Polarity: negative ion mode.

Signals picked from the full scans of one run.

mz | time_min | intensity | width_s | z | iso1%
117.935 | 4.15 | 8.7e0 | 5 | - | -
152.903 | 4.15 | 6.1e0 | 10 | - | -
648.669 | 4.15 | 6.7e1 | 4 | - | -
1003.381 | 4.15 | 2.8e1 | 4 | - | -
973.370 | 4.15 | 1.5e1 | 3 | - | -
223.065 | 4.15 | 1.1e1 | 9 | - | -
657.174 | 4.16 | 1.8e1 | 3 | - | -
674.631 | 4.16 | 5.1e0 | 3 | - | -
137.013 | 4.17 | 4.1e1 | 4 | - | -
467.999 | 4.18 | 1.5e1 | 2 | - | -
334.089 | 4.18 | 8.4e0 | 4 | - | -
162.989 | 4.19 | 1.8e1 | 6 | - | -
402.097 | 4.20 | 2.0e1 | 3 | - | -
661.118 | 4.20 | 1.9e1 | 4 | - | -
372.052 | 4.20 | 1.8e1 | 7 | - | -
784.175 | 4.20 | 1.1e1 | 4 | - | -
769.216 | 4.21 | 3.8e1 | 3 | - | -
447.057 | 4.21 | 3.7e1 | 4 | - | -
565.085 | 4.21 | 1.0e1 | 2 | - | -
657.167 | 4.21 | 5.2e0 | 4 | - | -
103.925 | 4.21 | 1.4e1 | 5 | - | -
134.989 | 4.21 | 1.0e1 | 4 | - | -
145.937 | 4.21 | 1.0e1 | 6 | - | -
791.308 | 4.21 | 7.1e0 | 5 | - | -
438.184 | 4.22 | 5.2e1 | 3 | - | -
1033.379 | 4.22 | 7.1e0 | 3 | - | -
146.940 | 4.23 | 1.5e1 | 6 | - | -
422.067 | 4.23 | 8.1e0 | 3 | - | -
778.285 | 4.24 | 2.2e1 | 5 | - | -
101.942 | 4.24 | 6.1e0 | 5 | - | -
747.252 | 4.25 | 3.0e1 | 2 | - | -
102.951 | 4.25 | 2.6e1 | 25 | - | -
100.933 | 4.25 | 6.1e0 | 3 | - | -
662.210 | 4.26 | 6.7e1 | 5 | - | -
389.133 | 4.26 | 6.6e1 | 3 | - | -
492.103 | 4.26 | 1.1e1 | 6 | - | -
725.208 | 4.26 | 1.1e1 | 3 | - | -
635.265 | 4.26 | 9.1e0 | 5 | - | -
969.193 | 4.27 | 3.5e1 | 4 | - | -
613.213 | 4.27 | 2.7e1 | 3 | - | -
390.148 | 4.27 | 1.1e1 | 4 | - | -
202.061 | 4.27 | 1.1e1 | 3 | - | -
748.272 | 4.27 | 8.1e0 | 3 | - | -
691.121 | 4.27 | 3.5e1 | 3 | - | -
744.054 | 4.27 | 1.9e1 | 4 | - | -
681.136 | 4.27 | 1.8e1 | 3 | - | -
698.108 | 4.27 | 1.4e1 | 5 | - | -
536.970 | 4.28 | 1.5e1 | 3 | - | -
829.298 | 4.28 | 7.1e0 | 4 | - | -
335.049 | 4.29 | 4.5e1 | 3 | - | -
113.028 | 4.29 | 1.9e1 | 3 | - | -
103.921 | 4.29 | 1.0e1 | 8 | - | -
101.026 | 4.30 | 2.8e1 | 4 | - | -
419.137 | 4.32 | 2.5e1 | 3 | - | -
680.100 | 4.32 | 2.0e1 | 2 | - | -
663.236 | 4.33 | 1.7e1 | 4 | - | -
206.976 | 4.33 | 1.4e1 | 5 | - | -
118.998 | 4.33 | 7.1e0 | 3 | - | -
193.057 | 4.33 | 1.3e1 | 3 | - | -
625.183 | 4.33 | 1.3e1 | 4 | - | -
518.168 | 4.34 | 5.0e1 | 4 | - | -
943.350 | 4.36 | 4.5e1 | 5 | - | -
779.264 | 4.36 | 1.8e1 | 4 | - | -
146.946 | 4.36 | 1.1e1 | 10 | - | -
777.269 | 4.37 | 5.0e1 | 6 | - | -
441.290 | 4.37 | 5.0e1 | 4 | - | -
739.226 | 4.37 | 4.3e1 | 4 | - | -
977.348 | 4.37 | 8.1e0 | 5 | - | -
944.373 | 4.38 | 2.6e1 | 4 | - | -
101.027 | 4.39 | 2.2e1 | 4 | - | -
633.253 | 4.39 | 1.5e1 | 5 | - | -
179.058 | 4.39 | 3.7e1 | 4 | - | -
611.194 | 4.39 | 3.2e1 | 4 | - | -
473.170 | 4.39 | 2.3e1 | 3 | - | -
161.050 | 4.39 | 1.9e1 | 2 | - | -
480.109 | 4.40 | 4.9e1 | 5 | - | -
306.083 | 4.40 | 3.5e1 | 4 | - | -
361.172 | 4.40 | 2.9e1 | 3 | - | -
523.216 | 4.40 | 2.4e1 | 5 | - | -
750.133 | 4.40 | 6.1e0 | 4 | - | -
174.875 | 4.43 | 9.1e0 | 3 | - | -
581.194 | 4.45 | 3.7e1 | 4 | - | -
117.937 | 4.45 | 1.2e1 | 7 | - | -
778.297 | 4.45 | 1.1e1 | 4 | - | -
795.283 | 4.45 | 7.1e0 | 3 | - | -
473.219 | 4.45 | 5.1e0 | 3 | - | -
137.012 | 4.46 | 5.9e1 | 50 | - | -
146.945 | 4.46 | 1.1e1 | 9 | - | -
112.992 | 4.47 | 8.1e0 | 4 | - | -
830.324 | 4.48 | 1.7e1 | 3 | - | -
973.336 | 4.48 | 1.3e1 | 4 | - | -
134.992 | 4.48 | 1.2e1 | 8 | - | -
633.262 | 4.49 | 2.5e1 | 3 | - | -
423.193 | 4.51 | 4.8e1 | 3 | - | -
162.991 | 4.51 | 8.3e0 | 6 | - | -
118.997 | 4.52 | 1.1e1 | 10 | - | -
778.270 | 4.52 | 1.0e1 | 6 | - | -
543.065 | 4.53 | 5.9e1 | 5 | - | -
532.998 | 4.53 | 2.9e1 | 3 | - | -
577.981 | 4.53 | 2.7e1 | 3 | - | -
